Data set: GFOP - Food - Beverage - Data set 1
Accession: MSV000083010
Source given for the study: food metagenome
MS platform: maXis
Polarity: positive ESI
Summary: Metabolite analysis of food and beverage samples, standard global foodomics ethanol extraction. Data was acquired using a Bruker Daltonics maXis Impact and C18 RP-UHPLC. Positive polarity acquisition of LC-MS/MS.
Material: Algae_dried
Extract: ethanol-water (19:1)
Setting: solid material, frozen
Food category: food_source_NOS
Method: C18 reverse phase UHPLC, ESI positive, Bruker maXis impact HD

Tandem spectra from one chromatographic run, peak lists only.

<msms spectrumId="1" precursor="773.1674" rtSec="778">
<mass>496.3409 496.8260 725.8395 744.8433 745.1778 745.5117 745.8495 746.1782 746.5220 746.8528 750.1428 750.5037 750.8346 751.1688 754.5131 754.8538 771.3797</mass>
<relInt>4 4 4 73 100 57 40 28 18 12 5 4 7 6 4 4 4</relInt>
</msms>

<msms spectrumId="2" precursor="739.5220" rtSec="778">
<mass>117.0913 157.1034 175.1325 186.1239 313.1989 351.2259 371.2403 380.2458 380.7471 389.2510 409.2675 409.7690 429.2827 438.2881 438.7902 447.2936 467.3090 467.8105 468.3134 496.3299 496.8314 497.3332 505.3348 525.3510 525.8532 554.3715 554.8734 563.3766 583.3940 583.8953 612.4130 612.9139 621.4185 641.4347 679.4600 737.5031</mass>
<relInt>23 16 19 21 22 30 20 55 20 37 82 37 14 96 42 50 100 48 15 85 48 15 34 74 40 54 33 28 35 25 27 20 28 15 37 38</relInt>
</msms>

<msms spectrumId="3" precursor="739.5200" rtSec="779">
<mass>117.0906 157.1037 175.1328 186.1245 313.1989 342.2201 351.2253 371.2410 380.2464 380.7484 389.2513 409.2674 409.7696 429.2828 438.2879 438.7898 447.2930 467.3093 467.8106 496.3299 496.8319 497.3340 505.3348 525.3513 525.8508 554.3712 554.8722 563.3761 583.3929 583.8940 612.4124 612.9169 621.4186 641.4349 679.4606 737.5009</mass>
<relInt>22 15 17 22 20 14 27 19 51 18 38 71 35 13 100 40 43 94 45 86 42 15 29 64 33 50 26 26 37 24 22 17 27 14 33 38</relInt>
</msms>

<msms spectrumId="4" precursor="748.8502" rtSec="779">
<mass>744.8444 745.1784 745.5130 745.8473 746.1821 746.5171 746.8522</mass>
<relInt>10 100 92 53 20 7 2</relInt>
</msms>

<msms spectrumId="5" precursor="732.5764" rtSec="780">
<mass>108.0859 115.0751 117.0900 137.1060 157.1035 157.1193 166.1273 175.1321 186.1239 215.1465 233.1741 313.1985 331.2095 351.2249 371.2408 380.2453 389.2516 409.2671 409.7686 429.2814 438.2873 438.7908 447.2931 467.3090 467.8123 496.3293 496.8304 505.3354 525.3508 525.8536 554.3734 563.3788 583.3934 621.4188 679.4631 732.5788</mass>
<relInt>29 20 41 27 26 25 24 41 33 19 34 29 19 41 30 52 56 75 34 26 96 49 70 100 29 93 42 53 73 25 44 40 28 47 35 58</relInt>
</msms>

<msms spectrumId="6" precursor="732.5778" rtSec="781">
<mass>99.0800 108.0855 115.0758 117.0903 137.1056 157.1037 157.1207 175.1333 186.1236 233.1742 313.1988 351.2255 371.2391 380.2464 380.7466 389.2516 409.2674 409.7687 438.2879 438.7883 447.2915 467.3095 467.8122 496.3290 496.8307 505.3338 525.3488 525.8521 554.3690 554.8747 563.3751 583.3926 603.4072 621.4192 679.4589 732.5758</mass>
<relInt>19 54 25 58 26 23 25 49 26 23 25 27 20 57 22 47 75 26 96 33 61 100 33 81 31 45 66 23 42 22 47 33 19 36 32 56</relInt>
</msms>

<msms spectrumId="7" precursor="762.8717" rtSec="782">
<mass>186.1232 215.1444 236.1486 313.1988 351.2209 380.2469 389.2534 409.2662 438.2886 438.7931 447.2924 467.3120 467.8118 496.3275 496.8312 497.3579 498.3794 499.3840 505.3376 525.3517 525.8541 554.3669 554.8724 563.3782 583.3892 612.4116 621.4153 679.4626 737.5010 744.8447 745.1780 745.5123 745.8442 746.1808 759.5948 760.6018</mass>
<relInt>2 2 4 3 2 3 3 8 6 4 4 7 3 7 4 5 8 7 5 6 3 3 3 3 3 3 4 6 5 94 100 46 22 3 28 14</relInt>
</msms>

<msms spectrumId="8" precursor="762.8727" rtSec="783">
<mass>117.0917 236.1498 351.2253 380.2459 389.2533 409.2685 438.2905 438.7948 447.2928 467.3068 467.8120 496.3327 496.8296 497.3683 498.3726 499.3835 505.3329 525.3497 525.8588 554.3716 554.8748 563.3748 583.3925 583.8934 612.9124 621.4140 679.4584 680.4702 737.5026 744.8438 745.1784 745.5127 745.8451 746.1843 759.5980 760.6013</mass>
<relInt>6 5 5 10 5 10 8 8 10 13 10 13 9 5 9 10 6 8 4 7 5 5 5 4 5 4 7 4 8 98 100 59 20 6 41 23</relInt>
</msms>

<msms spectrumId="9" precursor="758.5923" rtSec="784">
<mass>117.0902 157.1043 175.1354 236.1492 351.2249 380.2441 389.2541 409.2677 409.7673 438.2874 438.7885 447.2910 467.3077 467.8107 478.3545 496.3617 496.8283 497.3669 498.3787 499.3810 505.3359 525.3497 525.8510 554.3705 554.8724 563.3770 583.3875 583.8918 621.4161 679.4557 737.5004 744.8373 745.1794 754.8434 756.5775 758.5931</mass>
<relInt>10 5 8 11 7 15 12 21 12 23 11 16 21 10 7 32 9 12 29 8 10 20 9 17 11 10 9 6 7 7 10 6 5 5 42 100</relInt>
</msms>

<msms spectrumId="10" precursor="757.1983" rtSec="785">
<mass>117.0907 157.1026 175.1333 186.1237 236.1491 380.2444 380.7460 389.2541 409.2657 409.7667 438.2876 438.7873 447.2914 467.3060 467.8129 478.3537 496.3617 496.8317 497.3692 498.3774 499.3814 505.3380 525.3519 525.8534 554.3749 554.8719 563.3815 583.3925 612.4168 621.4164 679.4604 737.4993 754.1737 754.5106 754.8430 755.1794</mass>
<relInt>18 13 14 12 40 24 11 13 42 16 41 18 23 36 15 17 100 19 28 92 29 12 27 14 24 13 11 21 12 13 19 18 23 33 26 16</relInt>
</msms>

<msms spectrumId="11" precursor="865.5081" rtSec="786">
<mass>329.0299 581.2332 583.2549 584.2559 585.2515 587.5469 591.4952 592.5079 603.5329 604.5344 607.2407 609.2662 745.1807 745.5123 745.8533 817.5134 819.5267 861.4698 862.4775 863.4940 865.5087</mass>
<relInt>1 1 9 2 1 1 2 1 2 1 1 3 1 1 1 1 1 1 3 18 100</relInt>
</msms>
